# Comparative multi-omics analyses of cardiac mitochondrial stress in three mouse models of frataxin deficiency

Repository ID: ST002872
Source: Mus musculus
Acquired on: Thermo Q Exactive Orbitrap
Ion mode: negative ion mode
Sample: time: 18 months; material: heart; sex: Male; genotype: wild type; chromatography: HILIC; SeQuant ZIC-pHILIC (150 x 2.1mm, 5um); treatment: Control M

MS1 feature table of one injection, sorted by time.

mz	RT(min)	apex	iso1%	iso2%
466.123	10.79	1.0e5	-	-
183.035	10.79	9.4e4	-	-
208.986	10.79	8.6e4	-	-
183.963	10.79	8.4e4	-	-
809.096	10.79	8.2e4	-	-
406.120	10.79	5.5e4	-	-
156.991	10.79	2.9e4	-	-
196.061	10.79	2.6e4	-	-
307.115	10.81	1.3e5	-	-
242.034	10.81	1.3e5	-	-
95.025	10.81	1.0e5	-	-
122.976	10.81	8.0e4	-	-
103.004	10.81	7.6e4	-	-
110.976	10.81	6.9e4	-	-
297.972	10.81	4.8e4	-	-
343.091	10.81	3.6e4	-	-
172.001	10.81	3.6e4	-	-
89.002	10.81	3.2e4	-	-
151.061	10.81	3.0e4	-	-
83.014	10.81	3.0e4	-	-
221.984	10.81	2.5e4	-	-
226.012	10.83	9.1e4	-	-
245.114	10.83	7.5e4	-	-
132.900	10.83	7.3e4	-	-
132.043	10.83	6.8e4	-	-
140.986	10.83	5.0e4	-	-
140.071	10.83	4.9e4	-	-
80.965	10.83	4.4e4	-	-
199.170	10.83	3.8e4	-	-
77.567	10.83	3.6e4	-	-
172.061	10.83	3.5e4	-	-
217.030	10.83	3.2e4	-	-
185.012	10.83	3.1e4	-	-
320.092	10.83	2.6e4	-	-
128.010	10.83	2.5e4	-	-
311.038	10.85	1.3e5	-	-
88.988	10.85	9.1e4	-	-
170.997	10.85	8.2e4	-	-
264.109	10.85	7.6e4	-	-
128.030	10.85	6.2e4	-	-
423.050	10.85	5.3e4	-	-
130.062	10.85	4.8e4	-	-
189.005	10.85	3.7e4	-	-
118.969	10.85	3.7e4	-	-
150.042	10.85	3.5e4	-	-
239.140	10.85	2.6e4	-	-
215.033	10.87	1.1e5	-	-
130.023	10.87	1.1e5	-	-
73.570	10.87	9.4e4	-	-
722.057	10.87	7.0e4	-	-
162.041	10.87	6.8e4	-	-
210.972	10.87	4.8e4	-	-
170.911	10.87	4.7e4	-	-
73.569	10.87	4.3e4	-	-
263.035	10.87	3.8e4	-	-
116.046	10.87	3.4e4	-	-
169.098	10.87	3.1e4	-	-
155.065	10.87	3.0e4	-	-
244.023	10.87	2.9e4	-	-
286.912	10.87	2.8e4	-	-
245.043	10.87	2.5e4	-	-
72.993	10.89	1.4e5	-	-
331.072	10.89	1.3e5	-	-
132.030	10.89	8.4e4	-	-
169.020	10.89	8.1e4	-	-
258.065	10.89	6.9e4	-	-
138.031	10.89	6.0e4	-	-
206.030	10.89	5.2e4	-	-
179.020	10.89	4.9e4	-	-
277.051	10.89	4.5e4	-	-
260.089	10.89	4.3e4	-	-
121.041	10.89	4.0e4	-	-
212.970	10.89	3.9e4	-	-
226.986	10.89	3.2e4	-	-
144.006	10.89	2.8e4	-	-
275.054	10.91	1.3e5	-	-
252.884	10.91	8.1e4	-	-
112.015	10.91	6.0e4	-	-
156.043	10.91	5.4e4	-	-
350.114	10.91	4.5e4	-	-
198.008	10.91	4.4e4	-	-
168.836	10.91	4.3e4	-	-
246.057	10.91	4.2e4	-	-
362.102	10.91	3.9e4	-	-
196.986	10.91	3.5e4	-	-
189.077	10.91	3.5e4	-	-
184.986	10.91	3.3e4	-	-
76.029	10.91	3.2e4	-	-
214.012	10.91	2.9e4	-	-
181.062	10.91	2.7e4	-	-
74.027	10.91	2.7e4	-	-
229.083	10.93	1.4e5	-	-
348.087	10.93	1.2e5	-	-
75.028	10.93	1.1e5	-	-
94.990	10.93	1.1e5	-	-
237.124	10.93	1.1e5	-	-
148.061	10.93	1.0e5	-	-
161.057	10.93	1.0e5	-	-
132.954	10.93	1.0e5	-	-
192.958	10.93	9.3e4	-	-
142.998	10.93	8.9e4	-	-
254.882	10.93	8.3e4	-	-
174.041	10.93	7.4e4	-	-
209.934	10.93	7.3e4	-	-
168.914	10.93	7.0e4	-	-
302.055	10.93	6.2e4	-	-
184.061	10.93	5.8e4	-	-
877.156	10.93	5.5e4	-	-
137.892	10.93	5.2e4	-	-
190.035	10.93	4.5e4	-	-
152.936	10.93	4.4e4	-	-
130.014	10.93	4.4e4	-	-
339.063	10.93	4.3e4	-	-
80.975	10.93	3.9e4	-	-
273.101	10.93	3.9e4	-	-
344.146	10.93	3.9e4	-	-
143.046	10.93	3.9e4	-	-
228.009	10.93	3.9e4	-	-
300.120	10.93	3.9e4	-	-
324.123	10.93	3.4e4	-	-
211.931	10.93	3.1e4	-	-
217.083	10.93	2.9e4	-	-
174.947	10.93	2.7e4	-	-
243.098	10.93	2.5e4	-	-
168.005	10.93	2.0e4	-	-
152.872	10.95	1.1e5	-	-
231.098	10.95	9.3e4	-	-
132.868	10.95	8.4e4	-	-
154.869	10.95	7.4e4	-	-
170.833	10.95	6.4e4	-	-
183.006	10.95	5.4e4	-	-
125.001	10.95	4.9e4	-	-
207.014	10.95	4.1e4	-	-
188.093	10.95	4.1e4	-	-
154.993	10.95	4.1e4	-	-
216.087	10.95	4.0e4	-	-
172.830	10.95	3.9e4	-	-
115.999	10.95	3.8e4	-	-
160.025	10.95	3.8e4	-	-
282.065	10.95	3.7e4	-	-
115.051	10.95	3.2e4	-	-
121.040	10.95	3.2e4	-	-
307.080	10.95	3.0e4	-	-
191.010	10.95	2.5e4	-	-
321.130	10.97	1.4e5	-	-
94.925	10.97	9.6e4	-	-
127.999	10.97	7.6e4	-	-
176.056	10.97	7.3e4	-	-
140.012	10.97	6.7e4	-	-
272.007	10.97	5.0e4	-	-
357.141	10.97	4.7e4	-	-
404.104	10.97	4.6e4	-	-
173.045	10.97	4.0e4	-	-
330.130	10.97	3.9e4	-	-
132.946	10.97	3.4e4	-	-
421.035	10.99	1.3e5	-	-
423.033	10.99	1.2e5	-	-
96.987	10.99	6.0e4	-	-
299.103	10.99	5.4e4	-	-
162.077	10.99	4.5e4	-	-
678.096	10.99	3.8e4	-	-
176.981	10.99	3.7e4	-	-
163.004	10.99	3.6e4	-	-
233.030	10.99	3.4e4	-	-
172.098	10.99	2.7e4	-	-
214.996	11.01	1.4e5	-	-
268.050	11.01	1.3e5	-	-
281.027	11.01	1.2e5	-	-
72.009	11.01	8.9e4	-	-
116.972	11.01	7.7e4	-	-
204.015	11.01	6.2e4	-	-
209.066	11.01	5.5e4	-	-
686.098	11.01	5.4e4	-	-
216.994	11.01	4.6e4	-	-
117.038	11.01	4.1e4	-	-
493.052	11.01	3.3e4	-	-
207.008	11.01	2.8e4	-	-
194.955	11.01	2.7e4	-	-
197.808	11.01	2.6e4	-	-
561.111	11.03	1.3e5	-	-
409.051	11.03	6.3e4	-	-
272.044	11.05	1.4e5	-	-
444.033	11.05	1.3e5	-	-
688.171	11.05	8.5e4	-	-
406.011	11.05	7.8e4	-	-
343.082	11.05	4.6e4	-	-
200.056	11.05	3.8e4	-	-
132.086	11.07	4.5e4	-	-
753.085	11.07	4.4e4	-	-
73.905	11.07	3.9e4	-	-
270.946	11.07	3.0e4	-	-
436.051	11.07	2.9e4	-	-
382.033	11.09	9.8e4	-	-
664.175	11.09	3.8e4	-	-
384.030	11.09	3.7e4	-	-
250.093	11.09	3.3e4	-	-
138.982	11.09	2.5e4	-	-
201.113	11.09	2.4e4	-	-
284.267	11.09	2.1e4	-	-
346.027	11.11	1.3e5	-	-
445.981	11.11	1.2e5	24	-
78.958	11.11	8.5e4	-	-
78.957	11.11	5.7e4	-	-
175.085	11.11	3.2e4	-	-
177.048	11.11	2.6e4	-	-
253.093	11.11	2.5e4	-	-
119.025	11.11	1.6e4	-	-
73.793	11.13	9.4e4	-	-
556.093	11.13	7.9e4	-	-
77.015	11.13	7.1e4	-	-
356.104	11.13	4.5e4	-	-
234.098	11.13	3.6e4	-	-
237.098	11.13	3.1e4	-	-
77.128	11.13	3.0e4	-	-
256.236	11.13	2.6e4	-	-
86.516	11.15	1.3e5	-	-
341.109	11.15	6.6e4	-	-
141.019	11.15	5.4e4	-	-
189.030	11.15	4.0e4	-	-
157.062	11.15	3.7e4	-	-
634.125	11.15	3.6e4	-	-
112.047	11.15	2.9e4	-	-
144.045	11.15	2.3e4	-	-
218.035	11.17	9.5e4	-	-
249.055	11.17	6.1e4	-	-
179.997	11.17	4.2e4	-	-
181.062	11.17	3.7e4	-	-
128.046	11.17	2.9e4	-	-
980.184	11.17	2.4e4	-	-
114.002	11.17	2.3e4	-	-
156.001	11.17	2.0e4	-	-
199.097	11.17	1.9e4	-	-
332.045	11.19	9.1e4	-	-
221.066	11.19	4.3e4	-	-
154.025	11.19	4.1e4	-	-
202.987	11.19	4.1e4	-	-
165.055	11.19	2.6e4	-	-
162.056	11.19	2.4e4	-	-
346.128	11.19	2.1e4	-	-
228.064	11.21	1.3e5	-	-
876.184	11.21	7.8e4	-	-
504.045	11.21	4.2e4	-	-
78.959	11.21	3.9e4	-	-
177.030	11.21	3.8e4	-	-
121.040	11.21	2.9e4	-	-
122.985	11.21	2.3e4	-	-
542.114	11.23	5.5e4	-	-
128.030	11.23	5.4e4	-	-
194.046	11.23	3.1e4	-	-
89.002	11.23	2.6e4	-	-
297.022	11.23	2.4e4	-	-
119.030	11.23	1.7e4	-	-
401.129	11.25	4.2e4	-	-
72.574	11.27	5.7e4	-	-
836.204	11.27	4.7e4	-	-
129.092	11.27	4.2e4	-	-
181.025	11.27	2.7e4	-	-
153.067	11.27	2.6e4	-	-
205.035	11.27	2.4e4	-	-
72.573	11.27	2.4e4	-	-
108.996	11.27	2.3e4	-	-
191.035	11.27	2.1e4	-	-
593.144	11.30	9.0e4	-	-
127.999	11.30	5.0e4	-	-
285.022	11.30	4.2e4	-	-
227.202	11.30	4.1e4	-	-
318.076	11.30	3.3e4	-	-
155.071	11.30	2.9e4	-	-
158.127	11.30	2.6e4	-	-
241.217	11.30	2.4e4	-	-
180.041	11.30	2.3e4	-	-
110.044	11.30	1.9e4	-	-
272.089	11.32	1.1e5	-	-
675.121	11.32	8.1e4	-	-
671.156	11.32	6.9e4	-	-
489.142	11.32	6.4e4	-	-
288.065	11.32	4.6e4	-	-
150.001	11.32	3.6e4	-	-
643.116	11.32	3.4e4	-	-
76.521	11.34	5.0e4	-	-
960.222	11.34	4.1e4	-	-
404.043	11.34	3.3e4	-	-
796.225	11.34	3.0e4	-	-
131.054	11.34	1.7e4	-	-
169.098	11.34	1.7e4	-	-
243.098	11.36	6.0e4	-	-
982.204	11.36	4.0e4	-	-
149.989	11.36	2.0e4	-	-
244.985	11.36	1.7e4	-	-
631.176	11.38	8.8e4	19	-
498.103	11.38	7.6e4	-	-
406.001	11.38	4.4e4	-	-
305.936	11.38	3.7e4	-	-
309.084	11.38	2.4e4	-	-
306.213	11.38	2.2e4	-	-
676.123	11.38	2.2e4	-	-
118.030	11.38	1.6e4	-	-
306.042	11.38	1.4e4	-	-
356.059	11.40	9.5e4	-	-
177.019	11.40	5.3e4	-	-
163.051	11.40	1.6e4	-	-
404.054	11.42	3.7e4	-	-
188.035	11.42	3.0e4	-	-
111.045	11.42	2.6e4	-	-
165.055	11.42	2.3e4	-	-
175.051	11.42	2.3e4	-	-
112.012	11.42	2.2e4	-	-
170.082	11.42	2.0e4	-	-
191.035	11.42	2.0e4	-	-
503.112	11.44	5.9e4	-	-
184.038	11.44	4.6e4	-	-
281.027	11.44	3.8e4	-	-
491.076	11.44	3.5e4	-	-
128.010	11.44	2.8e4	-	-
125.900	11.44	2.6e4	-	-
139.023	11.44	2.4e4	-	-
185.045	11.44	1.8e4	-	-
124.004	11.46	1.3e5	-	-
475.112	11.46	1.2e5	-	-
497.094	11.46	6.4e4	-	-
488.162	11.46	5.1e4	-	-
154.026	11.46	4.2e4	-	-
343.126	11.46	3.0e4	-	-
493.109	11.48	1.3e5	26	-
515.090	11.48	1.2e5	-	-
268.086	11.48	6.3e4	-	-
146.067	11.48	6.0e4	-	-
413.080	11.48	6.0e4	-	-
321.087	11.48	4.7e4	-	-
507.121	11.48	4.7e4	-	-
247.093	11.48	3.2e4	-	-
155.010	11.48	2.6e4	-	-
388.099	11.48	2.2e4	-	-
146.083	11.48	2.1e4	-	-
146.026	11.50	1.2e5	-	-
146.057	11.50	1.1e5	-	-
257.176	11.50	3.6e4	-	-
424.033	11.50	3.6e4	-	-
204.004	11.50	3.2e4	-	-
280.104	11.50	3.0e4	-	-
453.136	11.50	2.6e4	-	-
120.035	11.50	2.5e4	-	-
121.999	11.52	1.1e5	-	-
267.065	11.52	1.1e5	-	-
128.030	11.52	7.8e4	-	-
87.045	11.52	5.4e4	-	-
423.030	11.52	4.2e4	-	-
329.112	11.52	4.2e4	-	-
151.061	11.52	4.2e4	-	-
128.074	11.52	3.2e4	-	-
486.092	11.52	3.2e4	-	-
343.091	11.52	2.9e4	-	-
144.006	11.52	2.3e4	-	-
113.026	11.52	1.9e4	-	-
244.014	11.54	8.8e4	-	-
123.902	11.54	7.5e4	-	-
163.040	11.54	6.7e4	-	-
145.805	11.54	6.4e4	-	-
266.004	11.54	5.6e4	-	-
146.289	11.54	5.5e4	-	-
228.036	11.54	5.1e4	-	-
150.001	11.54	4.4e4	-	-
129.032	11.54	3.9e4	-	-
172.061	11.54	3.7e4	-	-
253.057	11.54	3.3e4	-	-
190.026	11.54	2.8e4	-	-
117.075	11.54	2.7e4	-	-
145.618	11.54	2.5e4	-	-
112.987	11.54	2.3e4	-	-
183.970	11.56	1.3e5	-	-
244.022	11.56	1.0e5	-	-
133.999	11.56	9.7e4	-	-
138.031	11.56	6.8e4	-	-
152.002	11.56	5.3e4	-	-
293.042	11.56	5.1e4	-	-
455.095	11.56	4.9e4	-	-
193.035	11.56	4.1e4	-	-
464.109	11.56	3.8e4	-	-
203.067	11.56	3.4e4	-	-
137.940	11.56	3.0e4	-	-
317.065	11.56	1.6e4	-	-
317.057	11.58	9.4e4	-	-
201.981	11.58	6.5e4	-	-
650.214	11.58	5.1e4	-	-
478.099	11.58	4.4e4	-	-
131.091	11.58	4.3e4	-	-
331.055	11.58	3.8e4	-	-
359.045	11.58	3.7e4	-	-
357.133	11.58	3.1e4	-	-
162.056	11.58	2.3e4	-	-
119.039	11.58	2.3e4	-	-
788.088	11.60	6.5e4	-	-
134.025	11.60	5.0e4	-	-
185.057	11.60	4.9e4	-	-
416.141	11.60	4.8e4	-	-
500.081	11.60	4.3e4	-	-
126.056	11.60	3.6e4	-	-
704.109	11.60	3.5e4	-	-
337.051	11.60	3.3e4	-	-
114.030	11.60	2.9e4	-	-
